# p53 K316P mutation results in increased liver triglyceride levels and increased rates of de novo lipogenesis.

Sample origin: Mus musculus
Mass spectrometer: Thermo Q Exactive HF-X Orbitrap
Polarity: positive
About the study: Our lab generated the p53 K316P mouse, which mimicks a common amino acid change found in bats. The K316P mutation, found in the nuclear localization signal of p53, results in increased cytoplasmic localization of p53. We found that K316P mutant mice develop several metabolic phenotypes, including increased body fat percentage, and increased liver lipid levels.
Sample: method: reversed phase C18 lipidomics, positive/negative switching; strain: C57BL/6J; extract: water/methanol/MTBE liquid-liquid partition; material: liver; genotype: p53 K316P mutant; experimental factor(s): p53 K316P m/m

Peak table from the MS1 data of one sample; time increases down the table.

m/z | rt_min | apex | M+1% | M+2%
263.2371 | 11.11 | 1.8e7 | 20 | -
1574.2120 | 11.11 | 1.5e7 | - | -
742.6124 | 11.11 | 1.4e7 | 38 | -
755.5777 | 11.11 | 1.4e7 | - | -
282.2793 | 11.11 | 1.2e7 | 21 | -
890.6631 | 11.11 | 1.1e7 | 59 | -
818.5661 | 11.11 | 9.4e6 | 55 | -
1634.2091 | 11.11 | 8.5e6 | 76 | -
245.2265 | 11.11 | 8.5e6 | - | -
822.6398 | 11.11 | 6.7e6 | - | -
538.5199 | 11.11 | 6.4e6 | 39 | -
1583.1838 | 11.11 | 5.4e6 | - | -
1614.2369 | 11.11 | 4.6e6 | - | -
527.4834 | 11.11 | 4.2e6 | - | -
265.2527 | 11.11 | 3.4e6 | - | -
1618.1838 | 11.11 | 2.9e6 | - | -
712.5881 | 11.11 | 2.8e6 | - | -
617.5507 | 11.13 | 1.3e7 | 41 | -
1546.1805 | 11.13 | 1.2e7 | - | -
1676.2572 | 11.13 | 1.1e7 | 93 | 70
1556.1593 | 11.13 | 1.0e7 | 60 | -
1652.2546 | 11.13 | 1.0e7 | 102 | -
800.5543 | 11.13 | 7.2e6 | 34 | -
1593.1727 | 11.13 | 6.1e6 | - | -
876.5930 | 11.13 | 6.1e6 | 75 | -
1606.1739 | 11.13 | 5.0e6 | 138 | -
1648.2272 | 11.13 | 4.9e6 | 131 | -
524.3715 | 11.13 | 4.6e6 | - | -
1403.1061 | 11.13 | 4.2e6 | 55 | -
728.5602 | 11.15 | 1.7e7 | 53 | -
1558.1796 | 11.15 | 1.4e7 | 99 | 45
1572.1924 | 11.15 | 1.3e7 | - | -
751.5238 | 11.15 | 1.2e7 | 28 | -
780.6273 | 11.15 | 1.0e7 | - | -
788.2120 | 11.15 | 6.0e6 | - | -
1516.1681 | 11.15 | 4.4e6 | 127 | -
1532.1627 | 11.15 | 3.7e6 | - | -
587.5411 | 11.15 | 2.5e6 | - | -
767.5023 | 11.15 | 2.1e6 | - | -
226.1202 | 11.15 | 1.9e6 | - | -
1598.2098 | 11.17 | 2.7e7 | 80 | -
1187.7487 | 11.17 | 5.7e6 | 73 | -
1613.2275 | 11.17 | 4.2e6 | - | -
872.6532 | 11.17 | 4.1e6 | - | -
1599.7199 | 11.17 | 2.2e6 | - | -
846.6371 | 11.22 | 2.6e7 | 55 | -
849.6234 | 11.22 | 1.0e7 | - | -
1654.2692 | 11.22 | 8.2e6 | 92 | 37
1596.3184 | 11.22 | 7.4e6 | 103 | -
1621.2705 | 11.22 | 6.6e6 | - | -
1522.2348 | 11.22 | 4.1e6 | - | -
794.6611 | 11.22 | 3.3e6 | - | -
1570.3095 | 11.24 | 2.1e7 | 100 | 57
1544.2895 | 11.24 | 1.7e7 | 93 | -
778.5757 | 11.24 | 1.4e7 | 56 | -
730.5745 | 11.24 | 1.2e7 | 47 | -
1595.2511 | 11.24 | 9.7e6 | - | -
589.5566 | 11.24 | 7.5e6 | 49 | -
741.6276 | 11.24 | 7.4e6 | 35 | -
1569.2381 | 11.24 | 6.0e6 | - | -
722.5473 | 11.24 | 5.8e6 | 53 | -
734.6064 | 11.24 | 5.5e6 | 56 | -
876.6457 | 11.24 | 3.4e6 | - | -
852.5883 | 11.26 | 2.9e7 | 44 | 22
823.6055 | 11.26 | 1.7e7 | - | -
1470.9059 | 11.26 | 1.5e7 | 89 | 42
645.5457 | 11.26 | 1.3e7 | 42 | 9
363.2892 | 11.26 | 1.0e7 | 26 | -
681.5817 | 11.26 | 1.0e7 | 41 | -
1624.2226 | 11.26 | 9.5e6 | - | -
548.5407 | 11.26 | 8.7e6 | 50 | -
1650.2362 | 11.26 | 7.6e6 | 100 | -
777.5401 | 11.26 | 6.4e6 | 25 | -
874.6690 | 11.26 | 6.4e6 | 50 | -
767.6431 | 11.26 | 5.2e6 | 54 | -
1492.8890 | 11.26 | 4.9e6 | 102 | 36
1452.8987 | 11.26 | 4.2e6 | 52 | -
829.6806 | 11.26 | 3.6e6 | 59 | -
1636.2420 | 11.26 | 2.7e6 | 95 | -
612.5926 | 11.26 | 8.9e5 | - | -
1610.2123 | 11.28 | 1.6e7 | 91 | 51
662.5721 | 11.28 | 9.1e6 | - | -
1560.1959 | 11.28 | 6.2e6 | 76 | 44
600.5716 | 11.28 | 3.7e6 | - | -
1555.2196 | 11.28 | 3.4e6 | - | -
844.5824 | 11.28 | 2.0e6 | - | -
765.5268 | 11.28 | 1.8e6 | - | -
1267.8272 | 11.28 | 1.5e6 | - | -
1592.1642 | 11.30 | 2.1e7 | 117 | 60
299.2582 | 11.30 | 1.4e7 | - | -
754.5749 | 11.30 | 1.4e7 | 47 | -
574.5566 | 11.30 | 6.9e6 | 40 | -
1564.1292 | 11.30 | 6.9e6 | 96 | -
853.6514 | 11.30 | 6.1e6 | - | -
1568.1617 | 11.30 | 5.9e6 | 97 | 50
657.4861 | 11.30 | 4.5e6 | - | -
900.6835 | 11.30 | 4.1e6 | - | -
614.5511 | 11.30 | 3.8e6 | - | -
369.3367 | 11.30 | 3.3e6 | - | -
1606.1765 | 11.30 | 2.4e6 | - | -
